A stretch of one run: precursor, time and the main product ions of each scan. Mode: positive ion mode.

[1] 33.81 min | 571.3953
mz                  Relative intensity
195.106             5
386.373             7
486.527             5
488.529             12
507.495             12
508.423             53
511.328             7
513.302             10
515.256             8
526.431             18
527.156             7
529.315             6
535.481             6
552.754             9
553.432             42
554.413             100
555.580             6
562.794             14

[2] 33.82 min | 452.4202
mz                  Relative intensity
104.126             8
149.131             8
174.148             100
275.127             8
335.824             7
338.123             9

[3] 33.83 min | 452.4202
mz                  Relative intensity
157.080             6
211.112             7
239.124             13
278.056             7
284.188             8
317.274             6
348.079             8
367.984             7
378.201             12
381.327             13
389.242             11
393.212             7
407.324             65
411.317             22
416.126             6
417.335             16
434.428             72
435.342             100

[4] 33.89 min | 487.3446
mz                  Relative intensity
205.974             4
208.017             6
348.302             33
386.230             9
404.275             26
469.322             69
470.310             100
471.275             7

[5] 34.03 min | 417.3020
mz                  Relative intensity
170.032             9
205.988             20
212.183             3
214.194             3
278.211             4
304.202             3
334.190             50
400.280             100

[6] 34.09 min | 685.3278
mz                  Relative intensity
221.101             5
222.035             4
267.989             3
283.213             5
341.143             9
342.066             13
355.053             21
356.097             10
429.103             50
430.109             100
463.089             3
517.353             4
587.370             4
625.165             4
641.169             5
666.701             6
667.629             15
668.361             30

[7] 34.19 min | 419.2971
mz                  Relative intensity
127.061             6
170.008             10
208.038             21
212.241             3
275.098             8
278.243             5
293.223             4
335.269             5
336.246             54
401.398             10
402.282             100
419.302             14

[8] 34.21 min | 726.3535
mz                  Relative intensity
605.590             14
606.568             11
627.493             100
628.603             57
707.782             6
708.567             6
709.611             9

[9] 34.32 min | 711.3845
mz                  Relative intensity
434.398             31
525.141             22
590.584             35
591.664             45
607.179             42
612.653             54
613.616             41
626.169             38
634.368             30
637.583             24
653.333             100
663.437             22
666.331             35
667.286             31
675.479             31
692.529             50
693.625             66
694.459             30

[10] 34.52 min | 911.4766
mz                  Relative intensity
124.937             2
176.992             3
373.211             3
509.204             35
527.214             22
561.258             2
583.240             3
911.480             100

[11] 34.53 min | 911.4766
mz                  Relative intensity
509.218             100
510.193             16
527.327             4

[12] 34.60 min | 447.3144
mz                  Relative intensity
149.023             2
178.042             10
204.057             8
221.084             2
222.068             4
226.253             3
233.084             39
348.245             10
411.336             3
429.303             63
430.285             6
447.313             100

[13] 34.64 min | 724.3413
mz                  Relative intensity
321.211             9
364.336             7
433.531             9
582.400             9
583.576             29
584.287             6
625.570             100
626.508             66
638.803             6
665.420             6
666.354             12
681.422             15
683.173             45
687.615             10
689.605             11
705.645             24
706.496             40
707.456             15

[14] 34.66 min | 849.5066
mz                  Relative intensity
197.119             7
311.158             11
385.253             82
387.472             7
443.401             8
465.244             17
621.368             14
663.512             8
664.547             21
695.570             7
708.476             8
757.505             8
762.430             10
764.408             8
806.517             22
813.545             15
831.502             100
832.427             11

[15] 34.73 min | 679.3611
mz                  Relative intensity
191.095             6
229.187             6
238.109             8
268.946             9
373.906             9
450.964             13
455.034             9
543.265             11
594.743             10
598.802             20
614.423             14
622.285             22
634.800             7
645.360             6
647.178             11
649.470             8
661.116             100
661.825             23

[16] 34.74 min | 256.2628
mz                  Relative intensity
96.080              20
102.109             37
111.127             12
128.950             5
133.067             8
155.146             13
156.172             12
163.186             9
168.017             12
178.203             23
186.199             14
198.187             6
210.133             6
220.189             28
223.140             10
237.187             13
238.234             100
239.172             49

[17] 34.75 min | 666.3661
mz                  Relative intensity
223.052             4
271.205             7
279.114             9
335.177             9
433.153             6
453.122             8
509.185             37
565.247             11
621.310             100

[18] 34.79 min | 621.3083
mz                  Relative intensity
215.026             2
241.095             4
271.148             8
279.038             4
321.115             3
335.114             9
351.265             2
377.075             6
433.138             29
441.331             3
453.098             5
509.177             25
565.225             54
621.302             100

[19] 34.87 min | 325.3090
mz                  Relative intensity
95.085              16
97.101              10
103.075             4
109.101             11
111.117             4
123.117             8
137.132             5
235.241             3
253.252             17
271.263             100
325.307             98

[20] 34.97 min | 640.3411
mz                  Relative intensity
341.254             8
357.338             15
433.403             7
451.299             31
463.482             16
528.189             6
580.374             19
582.455             9
583.273             16
584.271             100
621.522             11
622.418             13
623.288             50
631.326             23

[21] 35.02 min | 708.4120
mz                  Relative intensity
184.080             18
185.097             54
420.025             31
440.393             78
442.366             39
452.227             82
650.287             29
652.210             29
690.463             100
691.500             59

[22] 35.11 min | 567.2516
mz                  Relative intensity
215.049             3
243.176             3
271.110             4
272.247             6
273.248             6
279.099             5
280.172             5
281.063             5
335.250             5
336.187             11
337.253             12
377.077             4
378.032             4
455.217             5
510.182             28
511.168             100

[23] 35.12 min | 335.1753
mz                  Relative intensity
192.999             4
197.123             5
205.012             5
213.091             7
215.193             8
223.019             27
243.209             40
271.203             47
277.169             9
279.086             100
281.071             15
283.283             5
305.142             3

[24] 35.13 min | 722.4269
mz                  Relative intensity
191.999             11
274.912             63
345.282             19
383.315             36
389.261             75
410.105             24
437.306             100
454.204             97
579.356             78
581.333             50
598.441             32
624.670             33
670.592             51

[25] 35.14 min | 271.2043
mz                  Relative intensity
121.124             9
145.192             3
151.089             3
159.038             38
160.050             6
163.106             3
187.089             4
213.160             11
215.094             100

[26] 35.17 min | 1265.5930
mz                  Relative intensity
643.268             55
644.281             100
645.344             45
646.030             4
937.028             5

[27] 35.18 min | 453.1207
mz                  Relative intensity
143.086             4
159.081             6
175.016             6
205.041             3
223.052             100
241.063             30
279.115             11
297.125             6
397.060             48
453.123             57

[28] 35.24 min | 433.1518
mz                  Relative intensity
215.093             7
223.029             9
244.903             17
279.104             28
320.981             38
377.029             100

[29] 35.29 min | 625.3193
mz                  Relative intensity
147.117             5
148.120             5
149.123             2
244.997             2
247.002             4
248.004             1
296.113             1
323.033             2
324.036             1
378.093             1
379.096             3
380.098             3
381.101             1
434.157             3
435.159             14
436.162             24
437.165             15
625.321             100

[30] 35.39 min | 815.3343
mz                  Relative intensity
339.113             32
465.293             100
482.904             16
505.047             92
531.236             61
548.165             26
734.698             10
755.699             28
771.469             12
798.586             9

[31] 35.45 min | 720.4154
mz                  Relative intensity
291.354             31
341.353             34
399.170             33
439.420             26
454.173             26
463.413             63
464.208             29
465.430             37
475.494             39
528.378             50
555.348             35
575.404             25
619.499             33
621.375             100
622.593             93
623.749             42
660.429             27
701.597             25

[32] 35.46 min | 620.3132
mz                  Relative intensity
215.143             4
223.105             3
279.043             4
295.193             4
321.036             6
351.222             8
377.098             14
433.170             100
453.175             7
509.248             10
565.274             12

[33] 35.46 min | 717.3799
mz                  Relative intensity
97.076              15
108.031             6
109.033             6
151.147             6
163.111             12
177.039             5
179.105             8
184.072             12
188.903             6
193.056             8
217.158             21
219.174             100
334.367             5
375.191             6
486.206             6
509.169             11
647.204             6
688.828             6

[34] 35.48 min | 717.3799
mz                  Relative intensity
257.286             9
404.973             17
475.147             15
482.427             53
520.466             26
530.328             18
537.385             32
584.633             16
629.235             12
636.478             47
644.299             61
654.790             57
659.269             100
673.639             36
674.498             9
694.085             14
700.043             100
700.763             35

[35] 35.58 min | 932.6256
mz                  Relative intensity
312.182             25
515.081             13
516.118             16
689.793             26
791.524             35
797.422             19
812.603             24
845.538             100
846.496             23
847.655             23
858.470             21
874.459             15
875.666             28
876.551             15
887.919             19
888.566             23
914.557             75
915.561             50

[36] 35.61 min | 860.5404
mz                  Relative intensity
120.966             20
153.938             6
167.980             10
184.073             100
185.076             9
207.998             89
331.368             6
465.228             10
508.277             13
526.280             10
576.230             22
607.386             6
653.539             12
675.526             32
677.472             20
773.497             15
801.468             14
817.461             11

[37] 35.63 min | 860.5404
mz                  Relative intensity
465.143             10
508.346             10
526.333             29
576.374             33
653.520             33
675.580             65
715.457             9
719.678             14
760.527             9
762.557             12
773.551             100
801.484             59
804.681             12
816.543             14
817.538             22
824.512             10
842.624             75
843.602             10

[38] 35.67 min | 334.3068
mz                  Relative intensity
134.088             39
147.189             25
221.976             69
223.096             61
250.253             91
286.071             18
288.203             75
307.266             100
317.368             22

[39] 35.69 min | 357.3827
mz                  Relative intensity
113.059             8
115.091             27
123.100             3
132.980             19
227.000             18
245.062             100
260.071             4
312.259             6
321.182             4
322.266             5
339.239             15
340.113             9

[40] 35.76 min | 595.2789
mz                  Relative intensity
239.164             28
283.246             3
321.966             21
523.445             8
539.055             37
539.794             5
549.475             5
576.539             5
578.104             100

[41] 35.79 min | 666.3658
mz                  Relative intensity
223.052             5
271.205             7
279.114             10
335.176             11
433.153             5
453.122             9
509.185             40
565.247             13
621.310             100

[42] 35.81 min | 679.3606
mz                  Relative intensity
336.324             10
401.075             10
410.064             6
423.227             9
445.672             9
494.354             6
524.252             10
561.560             11
567.328             6
574.517             8
597.452             7
616.280             7
619.676             8
623.476             8
643.324             13
661.377             100
662.526             28
667.786             29

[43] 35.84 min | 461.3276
mz                  Relative intensity
206.015             5
208.078             8
322.293             34
360.232             9
378.235             26
443.369             77
444.303             100
445.277             5
461.330             12

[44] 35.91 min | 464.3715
mz                  Relative intensity
171.138             10
181.059             13
182.063             7
193.059             4
208.070             21
209.073             12
210.085             13
211.090             9
222.085             5
322.310             18
323.314             53
363.246             17
380.253             26
381.256             100
409.327             5
419.307             4
446.319             73
447.303             91

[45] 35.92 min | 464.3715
mz                  Relative intensity
322.370             4
323.336             8
381.314             8
419.289             100
446.319             35
447.299             40

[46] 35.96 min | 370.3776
mz                  Relative intensity
106.095             5
165.100             6
195.158             5
227.151             10
282.145             9
285.106             10
288.270             4
299.309             7
307.231             9
309.292             11
310.362             12
325.249             34
328.249             16
328.994             13
333.998             4
350.124             5
352.379             100
353.211             42

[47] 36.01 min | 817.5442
mz                  Relative intensity
219.168             7
466.297             4
475.289             3
576.245             88
576.948             4
631.679             14
632.374             100
676.674             4
687.780             5
688.465             11
756.505             3
757.317             3
774.576             7
799.528             21
800.303             4

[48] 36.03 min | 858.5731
mz                  Relative intensity
207.968             15
651.605             21
673.514             100
691.567             4
760.610             12
771.538             62
840.595             9

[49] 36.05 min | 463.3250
mz                  Relative intensity
208.023             5
210.039             6
322.305             31
323.303             6
324.293             3
362.331             7
379.216             5
380.264             22
444.340             15
445.336             87
446.304             100
447.339             7
463.329             22

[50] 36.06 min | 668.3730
mz                  Relative intensity
223.052             17
224.054             11
225.057             4
272.209             6
279.114             10
280.117             13
281.121             6
433.152             7
434.157             18
435.159             18
453.122             5
454.126             15
455.129             13
510.187             21
511.190             33
567.256             5
622.313             11
623.316             100

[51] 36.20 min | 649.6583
mz                  Relative intensity
175.106             34
197.048             34
225.194             26
226.098             14
291.270             12
293.196             17
299.230             19
325.273             35
329.237             62
340.101             86
365.261             70
392.318             12
538.058             25
564.466             83
582.623             44
591.153             68
593.395             100
606.298             18

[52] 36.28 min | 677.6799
mz                  Relative intensity
321.339             3
338.333             58
339.320             100
340.321             54
666.218             3

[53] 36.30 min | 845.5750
mz                  Relative intensity
219.228             7
526.534             5
560.078             5
576.390             17
632.349             21
660.881             18
668.626             6
721.544             6
747.604             8
757.731             5
764.030             6
784.695             5
786.408             100
787.249             8
789.406             5
801.907             5
802.522             8
827.506             65

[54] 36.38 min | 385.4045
mz                  Relative intensity
109.079             7
117.108             9
187.154             5
195.252             6
199.117             4
216.020             4
219.230             5
223.220             4
237.084             7
241.166             5
245.161             5
257.243             10
311.229             12
329.365             6
339.404             6
349.016             5
367.406             100
368.803             4

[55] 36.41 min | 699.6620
mz                  Relative intensity
211.246             23
318.243             13
373.330             10
417.300             16
450.195             16
498.352             17
556.483             10
579.627             19
601.508             100
602.382             11
607.326             12
618.772             16
637.532             12
656.571             10
657.501             15
680.363             13
681.377             36
682.409             23

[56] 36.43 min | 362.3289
mz                  Relative intensity
153.987             14
243.180             16
251.062             16
274.133             11
306.084             85
321.348             56
344.407             100

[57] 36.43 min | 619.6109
mz                  Relative intensity
100.939             4
199.149             5
265.098             62
270.338             5
280.822             5
280.862             5
281.092             8
306.997             5
321.161             26
323.176             13
337.156             100
358.045             5
443.401             6
507.176             6
563.230             11

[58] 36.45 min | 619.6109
mz                  Relative intensity
265.032             32
297.317             16
321.090             88
322.236             36
337.104             100
338.374             62
409.720             14
415.699             14
433.169             23
451.195             16
465.477             33
521.432             26
531.150             23
533.282             84
534.437             20
563.288             53
564.508             14
601.188             40

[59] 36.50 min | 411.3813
mz                  Relative intensity
109.037             26
127.089             22
154.169             15
185.073             11
211.073             8
216.941             9
245.085             17
247.123             16
260.182             16
323.197             33
329.051             7
365.176             14
369.174             100
369.852             9
383.054             12
384.164             18
393.271             89
394.209             21

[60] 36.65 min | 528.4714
mz                  Relative intensity
295.896             14
353.125             19
375.356             16
387.301             30
423.364             13
441.174             17
444.235             16
446.135             25
456.401             18
465.399             57
467.744             21
468.477             19
470.415             20
483.448             45
510.367             77
511.362             92
512.420             31
528.472             100

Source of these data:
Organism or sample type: Mus musculus
Acquired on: LTQ Orbitrap Velos
Extract: MPLEx chloroform/methanol, lipid phase
Treatment: mock (PBS)
Strain: C57BL/6J
Method: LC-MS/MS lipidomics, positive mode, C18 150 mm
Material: brain cortex
Time: 4 days
Data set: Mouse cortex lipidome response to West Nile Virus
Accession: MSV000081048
